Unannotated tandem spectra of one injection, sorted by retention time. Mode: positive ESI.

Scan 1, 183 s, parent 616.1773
100.1137; 24
119.0881; 20
193.1653; 9
245.2277; 19
263.2373; 5
263.2434; 10
264.2367; 5
281.2495; 42
282.2495; 47
283.2492; 5
299.2597; 8
300.2555; 11
317.2689; 43
318.2639; 6
318.2781; 34
433.1610; 17
496.1715; 14
557.1419; 7
557.1631; 140
580.5123; 15
581.5021; 54
581.5297; 19
598.5143; 35
599.4895; 8
599.5123; 36
616.1733; 999

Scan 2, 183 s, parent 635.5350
59.0633; 132
100.1145; 59
329.2411; 174
334.1799; 27
337.1997; 55
353.1974; 42
355.2155; 660
373.2270; 36
591.2200; 20
617.4583; 21
635.5330; 999

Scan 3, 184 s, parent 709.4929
100.1098; 32
184.0743; 63
319.1704; 29
323.2261; 88
324.2281; 115
328.2825; 13
351.3074; 11
364.3268; 10
365.1393; 27
365.2563; 17
365.3194; 26
425.3055; 15
608.5016; 206
610.4078; 13
646.4635; 42
649.3447; 39
649.4310; 32
649.4634; 23
651.4308; 23
661.4781; 19
665.4371; 9
665.4699; 23
668.4789; 14
668.5213; 71
673.4088; 33
673.4326; 28
673.5219; 42
709.4839; 999

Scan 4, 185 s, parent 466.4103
83.0869; 45
89.0570; 35
97.1071; 36
100.1106; 133
133.0872; 149
211.2003; 36
239.1505; 161
253.2576; 58
323.2238; 209
324.2325; 351
343.3187; 34
364.2543; 70
365.2514; 70
367.2667; 35
370.3024; 35
384.2472; 48
403.3612; 110
405.2065; 37
405.2281; 80
406.2349; 720
425.1148; 50
425.2510; 38
431.2629; 322
431.3118; 38
431.3468; 102
431.3667; 89
449.2789; 78
449.3835; 999

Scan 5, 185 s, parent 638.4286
59.0626; 160
100.1127; 6
184.0669; 5
363.1717; 13
419.2184; 5
419.2354; 8
475.3008; 20
578.3090; 9
578.3640; 12
582.2385; 38
582.2632; 11
582.2896; 7
593.3524; 41
621.3155; 18
638.4226; 999

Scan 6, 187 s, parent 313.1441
65.0428; 51
91.0555; 685
149.0223; 999
205.0868; 461
239.0691; 117
296.1548; 65
313.1468; 545

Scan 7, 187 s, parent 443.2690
309.2098; 435
323.2251; 999
383.2464; 199
443.2624; 569

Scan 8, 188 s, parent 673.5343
329.2428; 999
367.2807; 175
389.2677; 57
613.4954; 36
673.5309; 877

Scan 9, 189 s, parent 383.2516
323.2265; 999
383.2549; 412

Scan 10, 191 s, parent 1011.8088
309.2071; 55
620.5081; 57
653.5042; 53
667.5225; 999
727.5411; 94
951.6162; 60
951.6891; 38
951.7539; 48
951.8118; 62
1011.8092; 896

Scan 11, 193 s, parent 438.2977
113.0000; 134
169.0259; 755
421.2715; 999
438.2976; 276

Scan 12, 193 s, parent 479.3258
59.0629; 214
88.0772; 110
88.1130; 229
89.0810; 20
89.1176; 48
100.1129; 7
392.2948; 22
396.2238; 10
413.2602; 30
419.0008; 10
419.2377; 20
420.2021; 7
420.3279; 10
421.2066; 7
443.3380; 23
443.3840; 33
461.3025; 10
461.3943; 14
462.3201; 8
479.3261; 999

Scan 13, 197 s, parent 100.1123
53.0429; 41
55.0581; 999
83.0878; 698
100.1141; 548

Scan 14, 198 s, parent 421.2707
59.0639; 44
113.0000; 268
113.0147; 45
169.0252; 980
214.9928; 42
239.1100; 44
256.9733; 76
257.0024; 223
313.0054; 117
314.0100; 84
322.3152; 68
326.0400; 51
386.3346; 614
404.2406; 76
404.3498; 491
421.2751; 999

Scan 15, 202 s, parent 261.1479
88.0761; 36
98.9756; 999
99.9812; 256
140.0004; 431
140.9658; 90
141.0075; 156
142.0260; 181
158.9914; 36
159.0363; 301
159.9955; 372
160.0369; 142
178.0591; 152
200.0633; 80
201.0237; 54
201.0556; 269
261.1505; 215

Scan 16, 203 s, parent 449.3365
59.0628; 606
282.9467; 19
350.3441; 174
414.3296; 46
431.3171; 31
432.3380; 55
449.3372; 999

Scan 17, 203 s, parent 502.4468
83.0876; 62
88.0764; 30
88.1180; 34
100.1133; 729
119.0855; 68
133.0664; 26
185.1320; 77
335.1969; 45
415.2166; 23
485.2643; 49
485.3521; 29
502.4469; 999

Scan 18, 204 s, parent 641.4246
59.0662; 36
111.0924; 40
203.1364; 48
219.1746; 999
361.2299; 559
361.2527; 32
458.3891; 373
581.1635; 82
581.2571; 41
581.2741; 61
582.3764; 82
582.4012; 482
583.4104; 82
624.3954; 42
624.4113; 64
639.4207; 86

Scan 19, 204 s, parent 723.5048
59.0641; 31
100.1100; 158
100.1157; 376
184.0754; 332
185.0693; 56
490.3539; 361
581.3320; 295
638.4058; 103
641.4513; 517
663.3691; 105
663.4442; 999
685.4446; 321

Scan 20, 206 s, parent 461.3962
59.0648; 999
100.1099; 154
119.0872; 224
135.0817; 60
183.1815; 278
416.2280; 105
426.2929; 212
426.3118; 106
443.3578; 324
461.3966; 165

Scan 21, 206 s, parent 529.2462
57.0769; 21
95.0872; 46
113.0966; 360
147.0189; 11
159.0198; 35
361.1060; 71
417.1489; 220
529.2476; 999

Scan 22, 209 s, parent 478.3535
88.0775; 335
88.1134; 999

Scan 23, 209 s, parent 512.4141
83.0879; 16
88.1135; 16
89.0533; 11
89.0631; 39
100.1106; 12
100.1212; 18
133.0837; 74
177.1114; 66
221.1375; 17
327.1996; 340
327.2975; 21
495.3845; 162
512.4119; 999

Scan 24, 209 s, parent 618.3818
88.0767; 44
88.1133; 152
119.0842; 31
133.0658; 12
263.1362; 7
397.2040; 33
411.1670; 13
500.1558; 9
531.2719; 213
531.3089; 15
618.3729; 999

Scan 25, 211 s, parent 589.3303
59.0624; 196
100.1137; 24
319.2032; 24
413.2701; 17
424.9417; 11
456.3387; 12
483.2304; 6
529.1500; 12
529.2207; 19
529.3010; 19
545.1800; 19
572.3251; 19
589.3274; 999

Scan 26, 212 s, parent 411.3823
71.0543; 66
83.0876; 71
88.1111; 210
95.0856; 57
100.1143; 273
125.1032; 65
133.0981; 67
165.1292; 75
203.1726; 111
277.2588; 32
277.2917; 32
299.1721; 34
309.2810; 69
312.1995; 69
312.3254; 103
351.2602; 110
353.2084; 73
355.2306; 999
375.3736; 264
393.3304; 155
393.3756; 400
393.3920; 77
411.3791; 257

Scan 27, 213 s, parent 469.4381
59.0634; 373
59.0736; 126
88.1146; 73
100.1132; 184
134.0948; 22
143.1215; 23
283.1664; 163
283.1834; 98
284.1709; 195
349.2411; 289
452.3918; 164
469.4369; 999

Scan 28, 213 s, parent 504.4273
59.0633; 34
88.0770; 36
164.0855; 35
165.0885; 57
337.2178; 39
391.2806; 54
428.3658; 999
446.3757; 351
504.4291; 383

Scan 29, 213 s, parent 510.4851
83.0879; 20
88.1137; 38
100.1135; 491
184.0723; 176
197.1147; 41
349.2316; 41
369.3356; 56
391.3399; 58
411.2200; 59
449.3230; 109
450.2255; 47
450.3393; 47
469.2582; 79
493.4671; 16
510.4868; 999

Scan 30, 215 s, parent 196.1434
69.9623; 132
71.9411; 123
112.0506; 49
112.0647; 88
113.9509; 999
137.1081; 32
154.0986; 164
154.9783; 963
179.0912; 111

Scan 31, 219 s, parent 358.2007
88.0777; 41
100.1106; 31
152.0576; 41
229.0382; 47
229.0494; 53
256.9622; 181
256.9764; 47
265.0618; 39
298.2945; 30
313.1432; 69
341.0951; 999
341.1778; 49
358.2048; 205

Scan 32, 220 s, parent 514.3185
83.0874; 24
100.1116; 138
101.1172; 12
119.0846; 51
135.0816; 10
397.2035; 6
415.2094; 118
514.3161; 999

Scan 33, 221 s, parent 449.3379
59.0628; 495
350.3387; 154
449.3398; 999

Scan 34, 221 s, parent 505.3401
59.0636; 202
84.0815; 10
100.1141; 32
119.0834; 35
133.0671; 74
133.0887; 86
338.2278; 20
422.2441; 22
444.9782; 22
447.3737; 158
488.2907; 141
496.8786; 95
505.3332; 999

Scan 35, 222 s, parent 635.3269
100.1147; 14
163.1163; 30
215.1396; 27
219.1744; 62
223.0541; 15
271.2024; 27
279.1164; 31
305.0357; 20
335.1758; 12
361.0989; 14
411.0778; 10
417.1623; 13
467.1418; 113
515.3209; 11
523.2024; 154
575.3217; 19
579.2646; 258
635.3229; 999

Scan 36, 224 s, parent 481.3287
88.1142; 73
169.0220; 47
256.9940; 61
327.2901; 999
373.9703; 50
413.2675; 98
420.9827; 33
421.1897; 35
421.2693; 103
463.3311; 70

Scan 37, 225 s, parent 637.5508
59.0622; 169
83.0875; 10
88.0746; 10
100.1125; 155
101.1169; 35
143.1528; 10
219.1753; 47
281.1511; 15
385.2946; 28
386.2946; 19
393.0908; 10
403.3091; 25
404.3159; 31
525.1876; 48
537.3882; 24
538.3741; 11
538.3873; 25
541.8060; 12
577.3779; 11
579.4772; 21
581.2448; 78
601.4106; 30
602.4941; 16
602.5286; 9
619.4031; 36
620.5169; 10
635.4121; 13
637.5497; 999

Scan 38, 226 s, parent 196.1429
54.9383; 71
69.9616; 250
71.9413; 122
73.0290; 36
73.0350; 55
112.0489; 152
113.9509; 721
113.9881; 159
137.1080; 94
141.9518; 38
141.9620; 76
154.0602; 53
154.0950; 139
154.9770; 999
179.1477; 43
196.1448; 439

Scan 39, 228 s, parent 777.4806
163.1095; 49
179.1039; 100
217.1576; 81
219.1740; 647
306.1125; 29
346.1893; 24
468.2038; 41
468.2211; 62
470.2278; 63
524.2731; 352
592.2692; 145
630.3182; 102
630.3461; 27
648.3313; 477
673.4085; 75
686.3894; 113
704.3630; 31
704.3902; 123
715.2808; 23
742.4334; 154
742.4688; 41
777.4802; 999

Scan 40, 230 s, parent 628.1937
207.0309; 70
223.0631; 259
241.0752; 37
266.9988; 189
281.0518; 171
297.0827; 73
341.0185; 177
355.0701; 946
371.1017; 999
389.1122; 32
429.0856; 142
445.1197; 282
593.1459; 46
593.1716; 33
611.1641; 74
628.1961; 715

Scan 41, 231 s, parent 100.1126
53.0419; 43
55.0579; 999
83.0877; 728
100.1141; 603

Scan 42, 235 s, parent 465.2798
59.0635; 723
74.0994; 58
366.2216; 30
405.2102; 28
465.2867; 999

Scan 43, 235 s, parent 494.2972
88.0770; 762
88.1133; 999

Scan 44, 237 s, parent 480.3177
74.0995; 359
88.0780; 136
88.1134; 583
89.0817; 20
89.1150; 202
154.0867; 69
239.1444; 21
358.9016; 105
427.3682; 57
445.3647; 44
462.4109; 30
480.3173; 999

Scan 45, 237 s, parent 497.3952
59.0641; 187
88.0769; 76
88.1155; 36
100.1120; 19
184.0704; 135
497.3965; 999

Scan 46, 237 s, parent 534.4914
100.1132; 522
143.1547; 25
144.1130; 50
397.0437; 426
397.0655; 123
411.0862; 126
427.0940; 171
439.1208; 368
474.2511; 90
534.4915; 999

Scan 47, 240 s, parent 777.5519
100.1135; 33
128.9535; 11
163.1100; 6
184.0723; 20
184.0775; 6
185.0795; 15
195.1041; 6
219.1769; 37
591.3594; 21
592.3614; 17
592.3820; 5
616.1658; 82
618.1680; 54
648.3414; 49
656.3190; 37
656.3423; 17
673.3188; 17
673.3945; 67
695.3837; 23
704.4208; 48
715.4318; 12
717.3187; 6
717.3547; 6
717.3987; 65
717.4379; 25
759.4891; 12
759.5552; 12
777.5579; 999

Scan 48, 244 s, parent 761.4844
179.1071; 41
219.1751; 785
688.3919; 29
744.4565; 101
761.4855; 999

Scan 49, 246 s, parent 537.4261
59.0626; 241
211.1348; 15
281.0512; 17
282.0468; 68
385.2942; 30
386.3060; 30
433.2994; 64
477.3254; 167
479.3856; 45
537.4304; 999

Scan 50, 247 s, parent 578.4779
100.1129; 52
153.0548; 32
165.0900; 32
279.1932; 32
293.2120; 34
307.2289; 40
321.2384; 43
335.2617; 37
348.1774; 30
391.3227; 42
404.2413; 49
419.3497; 211
460.3049; 40
461.3588; 120
479.3720; 999
543.4752; 104
561.4872; 368
578.4797; 935

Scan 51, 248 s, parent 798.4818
100.1124; 18
119.0845; 22
149.0224; 29
167.0384; 10
184.0742; 20
279.1556; 10
285.1661; 5
391.2831; 140
413.2119; 6
431.2212; 16
479.1786; 9
539.2900; 9
563.2831; 8
699.3732; 93
780.5287; 17
780.5543; 22
795.9218; 9
798.4731; 999

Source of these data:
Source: Homo sapiens
Method: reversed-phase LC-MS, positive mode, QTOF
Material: plasma
Clinical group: healthy control
Treatment: peak exercise
Study: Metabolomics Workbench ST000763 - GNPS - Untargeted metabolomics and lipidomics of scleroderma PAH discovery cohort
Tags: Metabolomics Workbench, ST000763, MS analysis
